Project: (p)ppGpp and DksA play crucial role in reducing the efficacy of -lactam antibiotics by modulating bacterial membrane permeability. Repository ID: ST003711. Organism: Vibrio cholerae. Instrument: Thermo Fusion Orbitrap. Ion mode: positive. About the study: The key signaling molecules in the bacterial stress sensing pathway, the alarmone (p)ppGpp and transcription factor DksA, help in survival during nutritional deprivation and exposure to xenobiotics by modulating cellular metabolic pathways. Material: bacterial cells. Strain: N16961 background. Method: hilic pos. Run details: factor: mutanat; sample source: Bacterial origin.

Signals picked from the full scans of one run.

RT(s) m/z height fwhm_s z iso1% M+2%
486 200.184 4.5e3 60 - - -
488 215.223 1.7e4 209 - - -
488 231.099 1.5e4 332 - - -
488 580.729 6.3e3 28 - - -
491 216.868 1.6e4 204 - - -
491 158.922 1.3e4 60 - - -
491 368.722 1.3e4 44 - - -
491 350.757 7.7e3 44 - - -
491 370.720 6.3e3 43 - - -
491 112.076 5.1e3 108 - - -
491 404.699 4.6e3 27 - - -
493 302.746 7.3e3 190 - - -
493 554.706 6.0e3 80 - - -
493 306.272 6.0e3 43 - - -
493 86.060 5.8e3 165 - - -
493 390.770 5.7e3 76 - - -
495 366.725 1.2e4 32 - - -
495 175.133 1.1e4 133 - - -
495 152.888 6.9e3 193 - - -
496 161.128 1.3e4 9 - - -
496 306.740 4.7e3 35 - - -
496 494.703 4.6e3 21 - - -
496 300.812 4.6e3 18 - - -
498 334.790 6.5e3 309 - - -
498 360.709 5.9e3 165 - - -
498 572.677 5.0e3 28 - - -
498 144.102 4.7e3 34 - - -
500 286.777 9.1e3 50 - - -
500 428.037 5.6e3 57 - - -
500 306.787 5.0e3 41 - - -
500 528.682 4.6e3 23 - - -
500 422.691 4.4e3 12 - - -
502 408.723 5.0e3 35 - - -
503 270.810 1.3e4 119 - - -
503 116.071 1.2e4 57 - - -
503 133.097 1.1e4 12 - - -
503 113.071 4.8e3 53 - - -
505 263.249 1.0e4 27 - - -
505 145.134 8.1e3 27 - - -
505 346.740 7.0e3 188 - - -
505 140.115 5.0e3 89 - - -
507 484.254 6.3e3 73 - - -
507 116.053 5.2e3 94 - - -
509 260.197 7.4e3 7 - - -
511 122.081 4.7e4 181 1 7 -
511 296.957 1.9e4 12 - - -
511 207.051 1.8e4 11 - - -
511 354.916 1.5e4 12 - - -
511 265.009 1.2e4 12 - - -
511 298.955 9.6e3 14 - - -
511 85.065 9.6e3 14 - - -
511 338.942 9.4e3 11 - - -
511 115.087 8.4e3 55 - - -
511 340.939 7.4e3 11 - - -
511 414.872 6.6e3 11 - - -
511 428.848 6.3e3 9 - - -
511 336.950 5.5e3 16 - - -
511 377.263 5.0e3 105 - - -
511 438.898 4.5e3 12 - - -
512 84.081 5.8e4 18 - - -
512 99.092 2.9e4 14 - - -
512 280.983 2.5e4 14 - - -
512 128.071 2.5e4 16 - - -
512 117.102 1.4e4 44 - - -
512 223.025 1.2e4 11 - - -
512 100.076 1.2e4 39 - - -
512 356.913 1.2e4 12 - - -
512 129.102 9.9e3 16 - - -
512 282.981 9.4e3 11 - - -
512 191.077 8.7e3 11 - - -
512 370.890 7.4e3 12 - - -
512 185.069 7.0e3 9 - - -
512 372.887 6.9e3 12 - - -
512 342.983 4.8e3 9 - - -
512 128.107 4.5e3 25 - - -
514 430.846 5.9e3 12 - - -
514 176.116 4.9e3 9 - - -
516 127.098 6.4e4 12 - - -
516 213.075 2.1e4 12 - - -
516 130.159 1.9e4 612 - - -
516 189.160 1.4e4 12 - - -
516 129.114 1.3e4 12 - - -
516 235.057 1.0e4 14 - - -
516 251.031 8.0e3 9 - - -
516 148.108 7.4e3 14 - - -
516 197.101 6.5e3 18 - - -
516 128.082 4.7e3 12 - - -
518 112.087 2.2e4 14 - - -
518 70.065 1.9e4 18 - - -
518 146.092 1.1e4 14 - - -
518 232.166 9.5e3 7 - - -
518 174.087 7.2e3 16 - - -
518 86.097 5.5e3 206 - - -
519 145.108 1.0e4 14 - - -
519 173.103 5.8e3 12 - - -
521 71.086 1.3e4 89 - - -
521 458.629 7.5e3 76 - - -
521 108.081 4.4e3 32 - - -
523 123.092 4.9e3 60 - - -
525 570.680 5.7e3 374 - - -
528 466.682 4.8e3 106 - - -
528 310.311 4.7e3 53 - - -
530 460.626 5.8e3 18 - - -
530 306.740 5.3e3 14 - - -
530 306.272 4.6e3 41 - - -
532 274.274 5.5e3 48 - - -
534 174.896 2.1e4 230 - - -
534 378.675 6.2e3 48 - - -
534 392.288 5.2e3 9 - - -
534 568.635 4.8e3 78 - - -
535 171.149 4.9e4 188 - - -
535 74.097 3.3e4 197 - - -
535 344.743 7.2e3 96 - - -
535 426.681 5.3e3 11 - - -
535 468.679 4.6e3 74 - - -
535 580.729 4.6e3 64 - - -
535 544.656 4.5e3 25 - - -
535 200.184 4.5e3 14 - - -
537 195.123 7.3e3 55 - - -
537 144.138 5.4e3 103 - - -
539 308.767 1.7e4 305 - - -
539 442.655 6.1e3 83 - - -
539 179.128 4.9e3 14 - - -
539 404.699 4.7e3 41 - - -
539 262.978 4.6e3 60 - - -
539 191.128 4.4e3 11 - - -
541 310.764 1.5e4 289 - - -
541 332.785 4.8e3 25 - - -
542 212.852 2.3e4 99 - - -
542 234.834 1.3e4 300 - - -
542 596.703 4.6e3 32 - - -
542 371.101 4.5e3 19 - - -
544 248.781 5.8e3 175 - - -
544 434.313 5.6e3 27 3 63 -
546 214.850 6.6e3 108 - - -
548 269.211 7.5e3 92 - - -
548 366.731 6.9e3 39 - - -
548 378.681 5.2e3 188 - - -
548 98.071 4.8e3 117 - - -
548 114.066 4.5e3 122 - - -
550 134.063 5.6e3 211 - - -
551 297.229 3.6e4 14 1 16 -
551 176.093 4.6e3 11 - - -
553 608.635 5.8e3 18 - - -
553 611.185 5.2e3 32 - - -
553 444.652 4.8e3 23 - - -
555 420.673 5.7e3 92 - - -
555 255.232 5.1e3 87 - - -
557 222.112 6.6e3 248 - - -
557 195.123 5.9e3 25 - - -
557 252.863 5.4e3 46 - - -
557 450.721 4.9e3 21 - - -
557 610.633 4.7e3 25 - - -
557 312.762 4.6e3 55 - - -
557 167.048 4.4e3 16 - - -
558 276.253 8.3e3 27 - - -
558 436.647 5.4e3 23 - - -
558 510.677 4.9e3 57 - - -
558 544.656 4.6e3 44 - - -
560 132.102 9.5e3 117 - - -
560 263.249 9.4e3 51 - - -
560 394.347 6.2e3 264 - - -
560 316.837 5.6e3 85 - - -
560 227.175 5.3e3 145 - - -
562 235.190 5.5e3 67 - - -
562 306.787 5.2e3 60 - - -
564 195.123 6.6e3 28 - - -
564 408.741 4.9e3 57 - - -
564 520.629 4.8e3 16 - - -
567 469.277 4.6e3 30 - - -
569 169.037 4.7e3 149 - - -
569 538.163 4.4e3 97 - - -
573 290.800 1.5e4 311 - - -
573 323.299 6.9e3 37 - - -
573 132.150 4.6e3 12 - - -
574 452.608 5.0e3 23 - - -
576 136.062 5.3e4 241 - - -
576 297.240 5.0e4 7 - - -
576 131.118 4.7e4 7 - - -
576 96.922 3.4e4 25 - - -
576 283.224 2.9e4 7 - - -
576 218.943 2.8e4 7 - - -
576 202.180 2.7e4 19 - - -
576 120.966 2.3e4 7 - - -
576 118.086 2.2e4 55 - - -
576 80.948 2.0e4 7 - - -
576 215.125 1.6e4 9 - - -
576 112.051 1.6e4 19 - - -
576 98.919 1.5e4 7 - - -
576 348.071 1.4e4 9 - - -
576 141.066 1.4e4 11 - - -
576 180.904 1.3e4 11 - - -
576 137.046 9.1e3 7 - - -
576 304.743 8.9e3 66 - - -
576 332.785 7.9e3 12 - - -
576 340.798 7.8e3 11 - - -
576 258.853 7.8e3 14 - - -
576 352.748 7.3e3 12 - - -
576 266.866 7.2e3 18 - - -
576 350.751 5.4e3 19 - - -
576 234.917 5.3e3 50 - - -
576 210.847 5.1e3 58 - - -
576 288.774 4.9e3 19 - - -
576 102.055 4.8e3 28 - - -
578 432.238 1.7e4 11 1 46 -
578 376.260 1.5e4 69 1 27 -
578 415.212 1.4e4 16 - - -
578 473.265 1.3e4 7 - - -
578 434.313 7.5e3 30 - - -
580 556.703 4.5e3 32 - - -
581 141.164 1.9e4 748 - - -
581 394.746 4.8e3 18 - - -
581 328.769 4.6e3 43 - - -
581 612.182 4.5e3 18 - - -
583 457.272 4.4e3 30 - - -
585 332.811 7.0e3 167 - - -
587 263.249 9.2e3 28 - - -
587 272.808 5.4e3 108 - - -
589 668.591 4.9e3 21 - - -
590 384.696 1.4e4 312 - - -
590 136.076 6.2e3 115 - - -
590 510.677 4.5e3 23 - - -
592 94.930 4.2e4 145 - - -
592 320.280 4.5e3 27 - - -
592 355.012 4.5e3 35 - - -
594 250.865 9.5e3 264 - - -
594 288.782 7.4e3 39 - - -
594 122.089 7.1e3 78 - - -
594 195.123 5.5e3 12 - - -
594 594.659 5.1e3 28 - - -
594 460.626 4.7e3 229 - - -
594 306.740 4.7e3 96 - - -
596 236.831 5.8e3 19 - - -
596 134.081 4.6e3 16 - - -
596 310.820 4.5e3 28 - - -
596 492.705 4.4e3 21 - - -
597 328.736 4.6e3 103 - - -
597 554.706 4.5e3 19 - - -
599 408.723 6.5e3 94 - - -
599 402.668 6.4e3 106 - - -
599 215.164 5.1e3 74 - - -
599 392.288 4.9e3 14 - - -
601 315.212 4.9e3 117 - - -
601 102.055 4.8e3 23 - - -
601 73.084 4.5e3 51 - - -
603 195.123 6.7e3 11 - - -
604 103.075 6.3e4 190 - - -
604 188.176 1.5e4 94 - - -
604 228.818 1.1e4 330 - - -
604 286.784 8.6e3 204 - - -
604 468.679 5.6e3 67 - - -
604 213.185 5.1e3 129 - - -
604 209.154 5.0e3 25 - - -
604 303.289 4.8e3 43 - - -
608 306.774 1.1e4 293 - - -
608 276.253 6.9e3 21 - - -
608 421.322 6.2e3 82 - - -
608 112.076 5.3e3 80 - - -
608 223.097 4.9e3 66 - - -
608 116.053 4.9e3 53 - - -
608 124.024 4.9e3 170 - - -
608 484.556 4.7e3 19 - - -
608 562.627 4.6e3 39 - - -
610 94.930 4.0e4 21 - - -
610 360.717 6.2e3 280 - - -
610 274.246 5.5e3 151 - - -
610 444.652 5.2e3 48 - - -
612 292.798 9.3e3 55 - - -
612 470.579 6.3e3 80 - - -
612 158.096 5.2e3 161 - - -
613 195.123 6.9e3 18 - - -
613 684.565 4.7e3 18 - - -
613 175.119 4.5e3 20 - - -
615 351.330 5.1e3 140 - - -
617 406.744 6.7e3 307 - - -
617 172.153 6.6e3 259 - - -
617 340.686 5.2e3 85 - - -
617 586.653 5.2e3 18 - - -
617 234.243 4.4e3 21 - - -
619 290.277 6.4e3 282 - - -
619 200.184 4.8e3 51 - - -
622 450.721 5.7e3 142 - - -
622 123.092 5.4e3 110 - - -
622 376.788 4.6e3 119 - - -
624 186.160 6.0e3 97 - - -
624 236.831 5.8e3 44 - - -
624 508.679 5.6e3 149 - - -
626 610.633 4.5e3 74 - - -
628 98.071 5.7e3 50 - - -
629 263.249 9.6e3 66 - - -
629 167.048 5.2e3 34 - - -
629 534.703 5.0e3 43 - - -
633 179.128 4.9e3 55 - - -
633 472.576 4.8e3 46 - - -
633 227.175 4.6e3 41 - - -
635 195.123 8.0e3 19 - - -
635 306.272 4.6e3 133 - - -
636 113.071 5.6e3 74 - - -
638 510.677 5.7e3 44 - - -
638 538.163 5.0e3 19 - - -
638 380.672 4.6e3 30 - - -
640 410.720 7.4e3 147 - - -
640 288.225 5.1e3 159 - - -
642 668.592 4.9e3 19 - - -
642 684.565 4.9e3 18 - - -
643 442.655 6.1e3 21 - - -
645 434.747 5.5e3 48 - - -
645 469.277 4.8e3 39 - - -
645 530.679 4.6e3 21 - - -
647 374.686 7.0e3 28 - - -
651 242.284 6.8e3 246 - - -
651 484.653 6.1e3 136 - - -
652 355.012 4.9e3 85 - - -
652 200.173 4.7e3 14 - - -
654 392.658 5.2e3 174 - - -
654 132.150 5.1e3 48 - - -
654 116.053 5.0e3 23 - - -
656 376.788 5.7e3 28 - - -
656 125.096 4.7e3 67 - - -
659 175.133 9.6e3 85 - - -
659 388.720 6.5e3 41 - - -
659 300.812 5.0e3 114 - - -
659 306.740 4.6e3 34 - - -
659 500.627 4.5e3 67 - - -
661 226.159 5.7e3 87 - - -
663 276.253 1.0e4 55 - - -
663 75.055 4.5e3 92 - - -
667 312.762 5.3e3 78 - - -
667 414.618 4.9e3 50 - - -
667 668.592 4.6e3 14 - - -
668 195.123 9.5e3 18 - - -
668 388.342 6.1e3 39 - - -
668 306.264 5.9e3 679 - - -
668 197.154 5.2e3 30 - - -
670 558.585 4.8e3 121 - - -
670 152.128 4.8e3 167 - - -
672 250.808 1.4e4 383 - - -
672 310.820 4.6e3 34 - - -
674 139.148 1.2e4 614 - - -
674 203.085 1.0e4 14 - - -
674 684.565 6.8e3 34 - - -
674 125.071 6.3e3 239 - - -
675 195.123 7.4e3 12 - - -
675 294.291 4.4e3 57 - - -
677 101.096 6.8e3 237 - - -
682 200.023 3.8e4 198 1 12 -
682 380.707 6.4e3 28 - - -
684 227.175 4.6e3 48 - - -
684 191.128 4.5e3 59 - - -
686 372.746 8.4e3 57 - - -
686 352.762 6.0e3 51 - - -
686 408.626 5.3e3 34 - - -
686 137.107 4.6e3 30 - - -
686 246.790 4.4e3 32 - - -
688 195.123 7.1e3 9 - - -
688 125.107 6.5e3 177 - - -
688 456.632 4.6e3 27 - - -
690 116.053 5.0e3 96 - - -
693 544.656 5.9e3 34 - - -
693 452.718 4.5e3 91 - - -
695 364.733 8.0e3 296 - - -
695 227.201 4.8e3 133 - - -
697 195.123 7.7e3 9 - - -
697 155.143 5.2e3 192 - - -
698 468.582 6.3e3 179 - - -
700 546.653 6.2e3 89 - - -
700 596.703 5.2e3 120 - - -
700 608.636 4.9e3 37 - - -
702 276.253 7.4e3 29 - - -
702 270.885 5.0e3 103 - - -
702 371.101 4.6e3 28 - - -
704 378.675 4.4e3 68 - - -
705 442.655 6.2e3 89 - - -
707 277.265 2.2e4 766 - - -
707 336.788 5.2e3 16 - - -
707 209.154 4.5e3 87 - - -
711 382.699 1.0e4 328 - - -
711 176.093 5.2e3 68 - - -
711 534.703 4.5e3 69 - - -
713 320.316 6.2e3 202 - - -
714 538.163 5.8e3 71 - - -
714 266.839 4.5e3 34 - - -
716 195.123 8.8e3 21 - - -
716 684.566 4.6e3 37 - - -
718 362.714 6.2e3 99 - - -
718 113.071 5.2e3 66 - - -
720 314.788 9.6e3 183 - - -
720 482.656 5.8e3 286 - - -
720 169.037 4.6e3 66 - - -
721 195.123 7.5e3 27 - - -
721 284.779 5.5e3 85 - - -
723 424.697 6.3e3 209 - - -
730 136.062 3.3e4 162 - - -
730 252.805 7.7e3 91 - - -
730 588.651 5.0e3 94 - - -
730 73.065 4.7e3 123 - - -
730 235.190 4.4e3 91 - - -
734 426.694 7.0e3 144 - - -
734 562.627 5.5e3 185 - - -
734 486.553 5.1e3 213 - - -
